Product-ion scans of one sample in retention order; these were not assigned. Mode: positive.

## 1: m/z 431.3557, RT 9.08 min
98.9841:100 116.9935:20 121.1000:12 164.0845:10 167.0698:24 175.1080:7 179.0699:8 189.1039:8 207.0773:8 429.2905:15

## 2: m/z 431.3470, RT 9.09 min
98.9833:100 116.9916:21 164.0812:7 165.0573:9 167.0686:11 275.1991:8 429.2813:12 429.3226:15 429.3762:23 431.3507:42

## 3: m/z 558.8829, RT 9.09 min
87.0420:34 98.9853:32 124.0871:100 207.0796:32 271.3277:37 394.9062:37 503.3203:41 556.3797:30 556.5269:39 558.8911:61

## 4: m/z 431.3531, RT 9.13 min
82.8873:7 98.9835:100 151.0753:7 165.0885:13 167.0725:13 175.0811:7 207.1024:13 429.2834:22 429.3795:9 431.3560:88

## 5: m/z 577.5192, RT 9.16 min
135.1163:20 233.1799:14 291.2327:9 292.3048:9 296.2657:12 367.3528:11 559.4739:9 575.4058:41 575.5082:9 577.5206:100

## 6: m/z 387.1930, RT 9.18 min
97.0680:5 185.0828:5 225.0436:5 282.2892:5 304.2993:6 341.1939:5 372.2343:5 383.0228:6 385.2587:61 387.1987:100

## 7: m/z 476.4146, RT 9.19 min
98.9837:100 116.9985:9 167.0700:26 181.0859:12 267.1702:14 268.1731:11 431.3511:62 432.3518:21 435.3575:18 474.3095:8

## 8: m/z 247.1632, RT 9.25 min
124.0870:100 125.0888:8 165.1147:6 202.2131:6 206.1417:6 247.1660:16

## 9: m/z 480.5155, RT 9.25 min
87.0474:5 98.9844:10 144.0827:8 159.1476:5 167.0730:7 173.1253:6 242.2884:5 256.2567:9 435.3669:6 480.5206:100

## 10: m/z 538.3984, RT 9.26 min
203.0713:59 209.0831:27 221.0808:40 277.1423:93 281.2946:30 282.2782:100 299.3069:43 411.2919:38 413.2672:65 469.3324:33

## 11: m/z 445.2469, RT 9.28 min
135.1020:8 246.1595:8 329.2367:9 391.4565:8 399.2323:11 427.3521:9 429.1072:8 443.3325:28 443.3881:10 445.2404:100

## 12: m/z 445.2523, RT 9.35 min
133.0854:12 185.2171:12 299.1689:11 394.7383:17 399.2367:26 406.5009:13 427.3534:11 429.0804:12 443.2964:51 443.3353:100

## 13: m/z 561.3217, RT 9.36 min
121.0609:6 124.0856:24 282.2403:5 282.2808:16 299.3070:14 310.3144:18 311.3171:9 335.2682:5 559.3818:100 561.3275:74

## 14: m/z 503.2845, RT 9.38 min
161.0453:10 221.2013:8 236.0683:9 239.1242:11 245.1513:8 431.3937:7 457.2801:20 501.3326:8 501.3729:17 503.2803:100

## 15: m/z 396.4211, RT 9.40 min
135.1219:13 172.1698:18 229.0227:14 254.2399:13 272.1250:10 284.2981:14 299.1646:7 350.2342:8 379.3132:10 396.4242:100

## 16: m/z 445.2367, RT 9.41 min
177.1379:8 203.1765:7 325.0025:10 399.2413:27 400.2377:10 402.3842:7 441.1653:6 443.2956:21 443.3348:12 445.2405:100

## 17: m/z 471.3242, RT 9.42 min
125.1319:85 159.1355:59 174.1024:94 214.2554:100 293.2643:85 299.1678:76 308.1656:88 342.7523:56 427.2681:62 468.3203:76

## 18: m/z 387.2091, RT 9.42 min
79.0531:25 149.1310:28 163.1047:30 224.0651:29 341.1960:95 342.1928:32 385.2176:38 385.2576:67 385.2900:58 385.3492:100

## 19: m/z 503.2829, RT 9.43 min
177.1227:7 221.0498:6 267.8299:6 311.2977:9 312.3007:5 350.3615:6 411.2800:6 457.2711:13 501.3502:21 503.2860:100

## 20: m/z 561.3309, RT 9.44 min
115.0752:10 282.2817:15 310.3142:13 415.3657:8 469.3109:10 515.3142:13 559.2968:9 559.3830:93 559.7762:8 561.3235:100

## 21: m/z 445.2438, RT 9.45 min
97.0639:7 140.0773:6 151.0936:6 161.1346:7 175.1119:11 341.1889:6 402.3911:6 403.1841:6 443.3334:29 445.2418:100

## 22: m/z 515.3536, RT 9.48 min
175.0128:7 278.9900:8 305.3062:7 470.3392:14 512.3735:9 512.5076:16 513.3419:12 513.3820:7 513.5121:12 515.3545:100

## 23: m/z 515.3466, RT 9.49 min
256.2701:47 283.2651:44 327.3089:37 470.3193:43 475.8397:56 495.4980:38 512.4893:81 512.5280:100 513.3496:37 513.4939:50

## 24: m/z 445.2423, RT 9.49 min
197.9451:6 283.2614:4 399.1985:5 399.2303:8 400.2235:5 401.2322:8 426.9705:7 443.2988:16 443.3269:21 445.2418:100

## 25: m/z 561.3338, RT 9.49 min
173.1145:8 254.2693:8 261.1510:8 282.2825:22 309.3264:13 469.3193:10 515.3117:8 536.3730:9 559.3743:100 559.5186:22

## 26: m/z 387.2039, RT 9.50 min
209.1155:6 233.1111:4 330.1034:4 339.3496:4 341.1942:4 342.2043:4 343.0119:6 385.2095:4 385.2602:24 387.1991:100

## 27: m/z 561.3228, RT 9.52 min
282.2743:12 283.2624:10 310.3099:16 513.3555:9 515.3249:12 516.3273:9 559.3236:9 559.3837:100 559.5035:17 561.3206:99

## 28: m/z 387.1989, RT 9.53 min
168.0819:8 225.1466:10 283.1513:16 341.1972:5 351.2084:4 385.2602:30 385.3031:28 385.3581:11 387.2007:100

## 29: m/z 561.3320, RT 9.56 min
124.0877:17 282.2824:22 310.3037:10 353.8203:5 457.2725:7 515.3322:9 559.3829:100 559.5022:5 559.5204:7 561.3271:98

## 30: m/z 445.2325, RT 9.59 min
76.0732:9 177.0902:6 184.0801:7 203.1030:7 327.2240:9 399.2364:17 400.2733:9 443.2943:15 443.3290:16 445.2384:100

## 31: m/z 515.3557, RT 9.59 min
90.9766:7 116.9908:6 208.0952:8 284.2665:8 371.2200:7 403.1966:9 469.3066:10 475.8391:7 512.5105:16 515.3524:100

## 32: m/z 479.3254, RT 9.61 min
98.9849:66 116.9958:15 207.1705:17 228.2442:17 253.9808:15 256.2570:16 311.1476:22 435.3664:23 457.3242:18 479.3213:100

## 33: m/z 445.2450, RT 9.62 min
95.0832:22 137.1364:16 283.1411:16 283.2628:20 295.1855:17 297.7991:26 399.2282:30 400.2390:25 443.3014:56 443.3360:100

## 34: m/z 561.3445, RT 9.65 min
138.1373:9 282.2795:22 297.2640:10 302.7688:9 310.3026:11 493.3463:9 515.3250:12 541.5923:9 559.3793:100 559.5146:35

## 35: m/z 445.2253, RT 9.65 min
140.0464:23 155.9809:13 165.0962:17 169.0046:15 226.2153:21 343.2096:16 399.2339:61 427.3780:17 443.3053:50 443.3346:100

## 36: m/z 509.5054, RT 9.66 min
74.9920:12 248.2380:11 253.2679:19 254.2478:100 271.2773:42 282.2796:65 283.2814:30 299.3070:20 507.2752:27 509.5097:81

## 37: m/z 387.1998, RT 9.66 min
123.0434:8 168.0695:10 181.1580:9 218.9190:8 284.1568:6 341.1707:14 342.1899:7 385.2563:41 385.2924:26 387.1951:100

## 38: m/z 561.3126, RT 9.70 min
282.2779:9 299.3072:7 310.3155:15 311.3156:5 515.3232:8 546.5456:5 558.4152:6 559.1456:5 559.3836:100 559.5116:21

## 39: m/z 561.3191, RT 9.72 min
85.0395:5 125.0602:8 246.2318:5 310.3093:11 515.3124:8 518.6516:5 559.3857:98 559.4671:7 559.5179:16 561.3248:100

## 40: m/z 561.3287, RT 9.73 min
124.0885:13 282.2538:5 282.2768:7 309.3202:6 310.3097:9 515.3025:9 557.5062:7 559.3798:82 559.5177:26 561.3254:100

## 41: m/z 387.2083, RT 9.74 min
82.9424:24 156.9375:25 247.0947:18 341.1999:100 385.2578:49 385.3747:18

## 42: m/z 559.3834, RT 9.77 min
87.0430:14 147.9113:5 228.9994:5 309.2751:6 372.1071:6 515.3203:12 516.3586:6 556.3610:13 556.5620:10 559.3787:100

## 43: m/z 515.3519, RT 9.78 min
103.0394:7 171.0163:9 257.2643:9 359.2012:5 427.2648:6 465.1605:7 511.3494:6 512.4928:7 513.1993:6 515.3558:100

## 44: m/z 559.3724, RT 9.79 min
87.0453:67 123.9351:52 124.0916:100 213.1236:40 270.0902:53 283.2618:56 311.3045:60 343.2274:60 515.3230:79 556.3544:51

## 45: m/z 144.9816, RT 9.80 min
103.9549:4 121.9662:100 131.9597:20 144.9804:26

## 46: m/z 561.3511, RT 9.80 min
162.0085:7 243.0325:8 282.2719:19 399.2315:9 515.3188:13 536.8543:7 558.4586:7 559.3200:10 559.3863:100 559.5181:33

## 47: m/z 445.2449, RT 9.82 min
95.0874:10 183.0612:7 187.0379:4 354.2729:5 399.2320:7 443.2563:7 443.3113:26 443.3344:32 445.2395:100

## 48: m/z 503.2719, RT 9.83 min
109.1008:36 129.0744:78 148.0732:38 204.0687:43 205.0179:53 411.2756:38 438.4029:45 500.9885:40 501.2048:74 501.3823:100

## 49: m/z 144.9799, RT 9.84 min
103.9569:2 121.9369:3 121.9660:100 131.9604:23 144.9809:28

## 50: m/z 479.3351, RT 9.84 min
116.9964:81 138.0998:100 200.1574:92 335.1460:61 359.8182:89 417.2258:75 432.3561:61 442.9583:69 476.2848:61 477.3650:69

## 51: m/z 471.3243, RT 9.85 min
198.0166:9 233.1181:7 362.9661:4 425.2831:6 426.3281:9 468.2440:4 468.5294:5 469.2045:14 471.3298:100

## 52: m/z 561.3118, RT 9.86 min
81.0309:6 233.1824:9 310.3091:9 369.2200:5 385.2395:9 462.9950:8 531.3107:8 541.4614:8 559.3791:100 559.5269:11

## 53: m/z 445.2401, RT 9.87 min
134.1016:8 340.7798:7 342.2012:6 399.2228:15 427.3131:6 434.4534:14 443.2421:8 443.2910:15 443.3387:17 445.2402:100

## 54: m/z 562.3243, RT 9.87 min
263.3310:13 282.2740:14 299.2999:16 310.3126:16 515.3188:25 559.3764:100 559.5090:15 560.3785:28 560.5051:15 562.3323:41

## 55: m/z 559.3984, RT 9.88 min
87.0451:72 124.0834:100 133.0253:29 226.1180:29 312.2910:29 515.3322:52 537.8912:32 556.3738:51 556.4208:42 557.5460:52

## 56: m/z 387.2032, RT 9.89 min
262.2711:9 339.2133:4 341.1902:18 368.3923:5 385.1731:4 385.2143:13 385.2706:19 387.2009:100

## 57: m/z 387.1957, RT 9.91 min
84.0913:8 181.0855:11 283.2824:5 297.2173:5 299.1960:4 313.0642:5 341.1024:9 385.2599:44 387.1962:100

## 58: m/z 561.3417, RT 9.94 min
124.0905:6 139.0697:4 302.2473:7 311.2954:6 457.2816:5 469.3228:7 516.3202:8 559.2977:7 559.3774:100 559.5209:20

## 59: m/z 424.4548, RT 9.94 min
167.0661:10 184.8804:6 201.2036:7 239.1425:8 287.2402:10 381.2579:7 421.1105:6 422.2073:6 422.3307:6 424.4520:100

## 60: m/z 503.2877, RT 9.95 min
110.0980:7 207.0242:8 386.9117:8 411.2921:6 458.2967:8 500.5052:7 501.2391:11 501.3516:8 501.3848:7 503.2839:100

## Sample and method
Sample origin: Homo sapiens
Mass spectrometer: maXis impact HD
This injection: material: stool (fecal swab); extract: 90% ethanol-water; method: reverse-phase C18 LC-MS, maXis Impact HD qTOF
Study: American Gut Phase 1 - Metabolomics
Tags: human, stool, fecal, metabolome
